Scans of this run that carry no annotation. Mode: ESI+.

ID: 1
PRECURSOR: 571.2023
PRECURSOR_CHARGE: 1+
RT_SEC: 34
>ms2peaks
  70.0655: 15
  81.0337: 41
  86.0965: 15
  113.0210: 25
  120.0446: 20
  152.0569: 282
  231.0741: 999
  232.0778: 75
  252.0863: 24
  273.0845: 88
  274.0686: 15
  274.0881: 14
  363.1164: 870
  364.1198: 145

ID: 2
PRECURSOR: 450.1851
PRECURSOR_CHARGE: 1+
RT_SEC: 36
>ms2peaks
  70.0654: 32
  84.0809: 42
  86.0964: 27
  112.0371: 36
  120.0447: 35
  153.0525: 33
  224.0897: 51
  231.0742: 656
  232.0777: 57
  242.1000: 999
  243.1033: 143
  327.1340: 40
  372.1559: 188
  373.1591: 41

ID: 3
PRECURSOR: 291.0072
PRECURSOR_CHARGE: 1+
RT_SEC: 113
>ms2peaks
  70.0655: 60
  131.9747: 169
  134.0606: 93
  149.9852: 66
  151.9797: 76
  195.9700: 74
  196.0062: 257
  205.9903: 436
  224.0007: 968
  225.0044: 111
  267.9905: 999
  268.9933: 133
  286.0005: 82
  291.0064: 73

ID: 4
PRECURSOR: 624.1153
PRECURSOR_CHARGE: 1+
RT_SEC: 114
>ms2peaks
  208.0286: 999
  226.0388: 634
  227.0419: 97
  252.0183: 275
  270.0288: 795
  341.0815: 253
  359.0916: 98
  367.0606: 106
  385.0709: 893
  386.0755: 202
  403.0822: 129
  429.0608: 457
  430.0634: 94
  447.0711: 165

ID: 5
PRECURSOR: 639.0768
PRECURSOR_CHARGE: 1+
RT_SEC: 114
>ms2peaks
  134.0604: 111
  218.0425: 42
  266.9829: 49
  267.9909: 94
  314.0349: 46
  340.0141: 47
  358.0222: 52
  374.0561: 49
  382.0247: 153
  383.0326: 239
  427.0229: 60
  444.0254: 999
  445.0306: 362
  446.0342: 42

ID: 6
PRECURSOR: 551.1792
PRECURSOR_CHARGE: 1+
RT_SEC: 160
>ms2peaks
  70.0654: 29
  84.0809: 21
  86.0966: 33
  120.0447: 243
  162.0550: 145
  180.0658: 999
  181.0693: 101
  209.0924: 86
  283.0716: 75
  312.0982: 25
  336.0984: 77
  354.1087: 67
  372.1191: 189
  373.1230: 31

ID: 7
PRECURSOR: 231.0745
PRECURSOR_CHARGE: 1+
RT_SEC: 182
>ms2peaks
  72.0812: 78
  86.0966: 141
  91.8888: 84
  95.0856: 96
  97.0650: 109
  145.1642: 67
  146.9929: 63
  171.1165: 77
  186.0918: 74
  186.1496: 69
  186.9710: 61
  197.0819: 69
  215.0910: 89
  231.0743: 999

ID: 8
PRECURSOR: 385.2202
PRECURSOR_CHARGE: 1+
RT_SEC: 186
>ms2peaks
  81.0337: 78
  86.0966: 129
  93.0703: 58
  102.9416: 43
  103.9994: 43
  113.9960: 43
  119.9669: 51
  121.1017: 44
  146.1512: 47
  198.0588: 55
  232.0606: 146
  255.1020: 51
  367.1293: 111
  385.2199: 999

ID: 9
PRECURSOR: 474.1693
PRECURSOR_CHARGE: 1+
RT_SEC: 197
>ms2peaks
  91.8891: 29
  136.0762: 26
  164.0706: 373
  165.0744: 39
  166.0865: 74
  180.1021: 19
  202.0847: 30
  322.0387: 29
  331.0749: 577
  332.0780: 120
  349.0854: 999
  350.0885: 214
  351.0821: 31
  447.1201: 20

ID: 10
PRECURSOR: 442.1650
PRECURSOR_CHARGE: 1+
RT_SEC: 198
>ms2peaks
  124.0760: 37
  171.0499: 36
  180.0811: 70
  190.0653: 33
  192.0812: 138
  193.0847: 49
  206.0844: 53
  207.0921: 999
  208.0956: 339
  209.0990: 52
  235.0980: 144
  236.1017: 45
  385.1775: 50
  386.1806: 33

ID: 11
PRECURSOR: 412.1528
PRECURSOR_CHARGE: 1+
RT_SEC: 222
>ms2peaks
  167.0074: 63
  170.0603: 196
  202.0869: 55
  208.0342: 491
  208.0608: 98
  209.0376: 106
  222.0495: 275
  223.0531: 63
  240.0600: 999
  241.0635: 252
  250.0444: 108
  296.0861: 411
  297.0897: 133
  379.1234: 57

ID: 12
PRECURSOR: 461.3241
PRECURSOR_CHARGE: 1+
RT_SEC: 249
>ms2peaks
  56.8925: 44
  90.0551: 168
  95.0494: 59
  99.0806: 47
  112.9186: 45
  149.1327: 83
  187.8495: 48
  309.2578: 161
  393.1050: 52
  405.7666: 57
  461.3240: 999

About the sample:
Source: Homo sapiens
Acquired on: Q Exactive
Preparation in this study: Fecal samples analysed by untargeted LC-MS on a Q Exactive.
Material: feces
Clinical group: inflammatory bowel disease
Data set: IBD Stool Samples Metabolomics
Accession: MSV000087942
